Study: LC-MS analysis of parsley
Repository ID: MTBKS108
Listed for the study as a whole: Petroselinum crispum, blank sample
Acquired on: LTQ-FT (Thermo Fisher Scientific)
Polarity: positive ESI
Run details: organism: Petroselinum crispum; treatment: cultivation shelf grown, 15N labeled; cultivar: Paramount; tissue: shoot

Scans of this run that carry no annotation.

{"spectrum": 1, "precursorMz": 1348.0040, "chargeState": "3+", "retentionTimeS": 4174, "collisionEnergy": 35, "msms": [[1330.0944,75],[1521.7379,100]]}

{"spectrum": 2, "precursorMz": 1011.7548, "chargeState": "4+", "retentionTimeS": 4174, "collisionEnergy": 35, "msms": [[777.3232,31],[799.6942,16],[872.1110,23],[914.3718,23],[921.6708,25],[922.6395,35],[992.8649,17],[993.6888,37],[996.2485,17],[998.4832,44],[1089.3115,46],[1091.4080,69],[1138.4578,48],[1139.1246,33],[1140.6085,22],[1141.3909,27],[1176.8817,76],[1177.8159,25],[1198.5245,39],[1226.8495,100],[1227.8441,30],[1383.0364,79]]}

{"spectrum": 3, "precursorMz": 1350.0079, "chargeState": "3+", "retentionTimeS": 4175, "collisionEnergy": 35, "msms": [[629.3160,14],[642.6686,15],[691.7703,14],[804.5335,21],[843.2980,13],[895.5575,29],[1003.6434,12],[1090.3987,36],[1228.0503,33],[1310.7443,33],[1325.9607,63],[1385.5079,38],[1458.1139,19],[1491.2410,16],[1491.8607,18],[1539.1753,12],[1558.0424,18],[1576.9867,57],[1589.9806,21],[1626.4542,11],[1634.8568,100],[1635.6631,72]]}

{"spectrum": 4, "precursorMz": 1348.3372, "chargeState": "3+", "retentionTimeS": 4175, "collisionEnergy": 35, "msms": [[611.5849,64],[1185.8055,70],[1287.5831,35],[1303.0127,21],[1384.1311,100]]}

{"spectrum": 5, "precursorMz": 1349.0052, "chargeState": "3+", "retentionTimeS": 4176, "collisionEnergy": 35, "msms": [[481.0177,27],[650.5128,29],[777.0153,50],[1005.9081,44],[1027.5498,24],[1089.7894,36],[1116.9829,21],[1226.5903,23],[1278.6752,68],[1319.2593,23],[1329.2832,31],[1383.6501,62],[1384.8019,37],[1436.0911,21],[1491.4154,100],[1512.6168,19],[1575.6395,20],[1624.8566,93],[1625.7855,36],[1633.8619,85],[1634.7366,61],[1637.8213,31]]}

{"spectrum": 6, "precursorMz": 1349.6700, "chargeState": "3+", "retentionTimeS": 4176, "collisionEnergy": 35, "msms": [[610.3891,13],[1091.9761,18],[1137.4248,11],[1177.2910,15],[1179.7653,12],[1213.5105,12],[1279.4307,10],[1290.8966,10],[1297.8229,12],[1317.4073,16],[1384.4093,43],[1434.0668,100],[1434.9884,46],[1491.2113,32],[1534.2739,13],[1609.4700,18],[1625.3644,47],[1626.3185,13],[1627.6696,14],[1634.2550,67],[1634.9890,53],[1856.1188,28]]}

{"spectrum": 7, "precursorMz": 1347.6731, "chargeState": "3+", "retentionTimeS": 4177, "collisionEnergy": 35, "msms": [[629.0627,31],[998.9009,46],[1489.4832,100]]}

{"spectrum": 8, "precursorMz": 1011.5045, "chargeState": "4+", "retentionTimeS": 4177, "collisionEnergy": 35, "msms": [[422.8972,38],[627.5370,31],[728.5311,29],[759.4042,27],[785.2330,22],[848.4706,28],[873.7129,28],[881.7417,22],[922.1259,41],[925.6881,25],[935.5133,71],[982.4390,33],[992.2238,33],[1085.6541,50],[1089.2837,85],[1096.5935,25],[1138.9290,45],[1140.6429,21],[1177.1962,100],[1198.5332,37],[1227.4226,26],[1247.7485,35]]}

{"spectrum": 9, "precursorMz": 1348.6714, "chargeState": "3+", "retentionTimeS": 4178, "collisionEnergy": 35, "msms": [[628.9491,32],[788.2391,20],[894.5712,7],[1089.8933,31],[1278.7070,11],[1325.1426,20],[1329.7169,20],[1434.0918,8],[1490.9092,100],[1576.0406,37],[1624.1713,26],[1625.2239,69],[1626.1226,43],[1634.2585,14],[1756.9865,8],[1765.6863,19]]}

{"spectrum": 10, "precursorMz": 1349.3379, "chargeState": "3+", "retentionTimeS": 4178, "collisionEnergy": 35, "msms": [[629.0914,15],[777.3170,22],[930.5795,10],[1046.6138,10],[1090.0281,36],[1177.1829,13],[1198.5630,12],[1259.8032,16],[1295.6046,19],[1383.7222,16],[1384.4098,28],[1434.0094,49],[1434.7939,16],[1490.1923,23],[1491.0177,100],[1491.7358,26],[1624.9388,13],[1626.1005,24],[1634.0905,42],[1634.7968,36],[1649.5914,16],[1766.7369,16]]}

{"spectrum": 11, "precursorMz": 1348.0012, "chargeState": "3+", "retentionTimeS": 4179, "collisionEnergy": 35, "msms": [[1135.6785,64],[1241.4238,100]]}

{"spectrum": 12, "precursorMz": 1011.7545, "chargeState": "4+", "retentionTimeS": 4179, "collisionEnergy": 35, "msms": [[611.1025,18],[628.8622,26],[727.1598,31],[777.0227,26],[881.0636,21],[922.5396,20],[930.4824,22],[977.2600,21],[1089.1248,45],[1090.2452,57],[1091.1921,77],[1138.7584,58],[1140.3687,28],[1141.6650,49],[1176.3889,27],[1177.5432,97],[1178.7180,33],[1198.2432,33],[1226.5812,100],[1227.2614,40],[1230.1650,18],[1258.3169,20]]}

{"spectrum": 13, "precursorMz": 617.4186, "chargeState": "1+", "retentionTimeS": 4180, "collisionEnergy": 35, "msms": [[197.1662,2],[207.1713,2],[209.1918,3],[221.1049,9],[223.1709,3],[225.1808,4],[233.1526,3],[287.1680,2],[364.2856,3],[377.4157,3],[459.4507,3],[507.5106,3],[525.5397,100],[581.5417,7],[599.4655,37]]}

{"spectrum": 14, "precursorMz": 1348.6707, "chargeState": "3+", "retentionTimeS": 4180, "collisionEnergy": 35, "msms": [[401.2573,19],[501.1888,11],[776.5693,15],[1089.2415,22],[1090.5490,18],[1141.9678,15],[1224.9962,7],[1227.2218,8],[1234.2534,20],[1248.8977,14],[1266.6969,10],[1317.9565,14],[1333.1918,11],[1383.8843,100],[1398.7083,31],[1434.4836,8],[1480.9220,15],[1575.9893,17],[1608.8591,10],[1625.3368,37],[1633.3124,20],[1634.3656,33]]}

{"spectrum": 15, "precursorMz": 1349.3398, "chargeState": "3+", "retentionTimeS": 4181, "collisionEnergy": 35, "msms": [[759.3718,13],[891.7246,13],[1045.3260,31],[1061.5068,12],[1133.1049,21],[1198.6510,11],[1249.4149,9],[1261.6023,10],[1277.3743,15],[1383.8511,32],[1384.7877,23],[1434.1211,13],[1434.9586,28],[1438.2579,11],[1491.1167,100],[1492.1322,54],[1505.1628,10],[1621.3405,10],[1625.0659,33],[1634.0004,56],[1634.6145,27],[1843.5901,10]]}

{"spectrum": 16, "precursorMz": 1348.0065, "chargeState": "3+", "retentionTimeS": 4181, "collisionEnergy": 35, "msms": [[878.1183,80],[1003.8475,100],[1138.9004,49],[1243.6660,21],[1329.0530,22],[1395.4653,21],[1399.9894,52]]}

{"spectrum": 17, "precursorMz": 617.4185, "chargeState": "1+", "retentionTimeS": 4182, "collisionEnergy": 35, "msms": [[181.1149,2],[207.1443,3],[209.1301,3],[221.0392,8],[225.1875,3],[235.1911,2],[287.2894,3],[299.3322,3],[364.1548,4],[377.3849,2],[391.3500,3],[431.4667,2],[511.3894,3],[525.5269,100],[543.1792,2],[563.6241,4],[581.5309,6],[599.1185,14],[599.7364,25]]}

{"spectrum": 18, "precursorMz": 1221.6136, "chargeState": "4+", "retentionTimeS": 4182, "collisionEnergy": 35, "msms": [[451.9296,5],[666.0660,5],[678.2655,3],[743.6534,4],[766.3188,8],[778.2425,3],[779.2987,3],[878.1576,15],[878.8368,8],[924.7729,3],[977.9972,15],[979.0121,9],[990.2294,58],[991.0312,6],[1009.5984,4],[1062.7827,5],[1090.1050,100],[1091.1781,36],[1223.1809,6],[1346.1732,5],[1455.2753,4],[1491.4845,3]]}

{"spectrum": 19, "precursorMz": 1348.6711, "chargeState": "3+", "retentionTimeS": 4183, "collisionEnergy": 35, "msms": [[496.8953,19],[767.7061,7],[777.0647,21],[1045.5317,16],[1050.4353,69],[1051.2546,20],[1181.1881,70],[1226.8455,23],[1246.2950,6],[1269.8147,55],[1383.8823,57],[1434.1071,29],[1479.3060,100],[1490.0558,93],[1491.5363,41],[1497.7880,6],[1616.3602,31],[1624.6934,59]]}

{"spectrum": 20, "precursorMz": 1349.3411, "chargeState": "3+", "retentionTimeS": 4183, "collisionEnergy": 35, "msms": [[696.6515,13],[749.3715,13],[877.6578,13],[1044.9561,28],[1133.2679,18],[1160.6178,15],[1178.4619,32],[1260.7375,23],[1383.8745,70],[1384.8569,46],[1433.4143,57],[1434.4763,27],[1490.2169,41],[1491.5378,53],[1541.1040,19],[1584.8934,16],[1590.8674,17],[1624.4596,49],[1625.5936,23],[1633.6633,100],[1634.5204,59],[1700.3165,14]]}

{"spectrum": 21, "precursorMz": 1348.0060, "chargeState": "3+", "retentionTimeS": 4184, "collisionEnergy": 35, "msms": [[733.6136,13],[1229.9332,74],[1303.4539,13],[1316.6793,42],[1329.6818,66],[1624.1073,52],[1632.3844,17],[1633.4760,100],[1913.3776,16]]}

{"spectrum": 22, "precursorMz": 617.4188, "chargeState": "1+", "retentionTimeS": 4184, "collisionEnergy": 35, "msms": [[221.1444,13],[223.2143,3],[289.2228,2],[299.3282,4],[364.3752,2],[373.2471,2],[377.2867,3],[391.3989,3],[413.3238,3],[433.1149,2],[525.4201,100],[543.4694,3],[545.2781,2],[563.7360,2],[571.3017,2],[581.4228,12],[599.5263,39]]}

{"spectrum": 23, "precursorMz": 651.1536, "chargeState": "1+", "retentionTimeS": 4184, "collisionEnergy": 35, "msms": [[271.0891,100],[433.1788,4],[519.1510,64],[525.3043,3],[526.2191,7],[565.2574,5],[618.2941,10],[632.3117,5],[633.4299,5]]}

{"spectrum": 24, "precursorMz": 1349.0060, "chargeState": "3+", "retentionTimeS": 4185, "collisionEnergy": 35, "msms": [[476.9003,10],[606.2215,13],[699.4817,4],[901.2946,10],[991.8416,6],[1140.9006,12],[1146.2722,4],[1248.3468,30],[1268.9541,31],[1287.4397,21],[1303.7639,27],[1374.5408,13],[1383.8544,38],[1422.0214,6],[1434.1360,22],[1491.0245,100],[1491.7776,6],[1624.7643,42],[1625.6747,35],[1632.4475,15],[1634.1095,55],[1636.9950,16]]}

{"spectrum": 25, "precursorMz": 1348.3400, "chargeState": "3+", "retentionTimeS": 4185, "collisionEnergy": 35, "msms": [[611.3123,54],[697.3652,6],[1055.6799,43],[1082.7874,29],[1113.6505,13],[1189.2478,15],[1274.3728,8],[1287.7307,16],[1308.3035,19],[1624.6222,100],[1625.6045,26],[1633.8438,43]]}

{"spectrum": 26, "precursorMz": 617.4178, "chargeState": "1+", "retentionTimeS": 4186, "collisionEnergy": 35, "msms": [[207.1711,2],[209.0557,2],[221.1759,10],[223.0539,3],[225.2077,4],[233.1858,3],[299.2365,3],[303.1657,2],[364.3687,3],[373.2089,3],[377.3428,4],[391.3450,4],[409.4265,2],[459.3546,3],[511.5624,5],[525.4393,100],[543.4893,2],[559.4260,2],[563.5472,3],[581.5227,8],[598.1041,3],[599.5241,39]]}

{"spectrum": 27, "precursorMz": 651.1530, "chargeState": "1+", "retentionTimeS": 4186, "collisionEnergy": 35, "msms": [[271.0879,100],[403.1743,3],[433.1102,9],[475.1601,4],[501.1830,3],[519.1989,64],[525.5983,3],[526.2711,6],[565.0604,6],[618.2873,11],[619.3091,3],[632.3893,6],[633.3425,3]]}

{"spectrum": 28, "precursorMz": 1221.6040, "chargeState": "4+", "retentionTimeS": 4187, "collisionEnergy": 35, "msms": [[680.6743,5],[766.2946,19],[777.9807,11],[779.3608,5],[846.0361,6],[866.4037,5],[878.3156,12],[890.3430,16],[891.0321,3],[971.2479,4],[978.1069,10],[979.0670,5],[990.2125,70],[991.2279,5],[1070.3760,3],[1090.0620,100],[1091.2081,15],[1190.2068,4],[1203.7898,5],[1346.3105,5],[1370.3073,5],[1895.1521,3]]}

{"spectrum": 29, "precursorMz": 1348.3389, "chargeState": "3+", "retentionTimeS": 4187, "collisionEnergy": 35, "msms": [[842.5040,19],[946.4169,49],[1069.5076,68],[1086.5803,30],[1101.6615,17],[1106.1632,35],[1115.1799,100],[1182.4572,10],[1186.1912,10],[1329.6477,34],[1478.5309,81],[1576.0667,68],[1633.0242,25]]}

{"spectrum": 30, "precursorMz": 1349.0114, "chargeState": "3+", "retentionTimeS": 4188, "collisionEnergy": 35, "msms": [[566.5153,15],[632.2866,21],[731.2086,37],[932.5142,32],[1017.4863,47],[1083.5928,12],[1088.7432,20],[1233.6100,20],[1294.7888,26],[1321.2435,16],[1329.1978,81],[1330.4742,62],[1367.6356,44],[1384.2941,13],[1384.9221,38],[1490.6155,36],[1625.4241,60],[1633.1716,52],[1634.1420,38],[1760.8026,24],[1766.6202,100],[1991.1891,35]]}
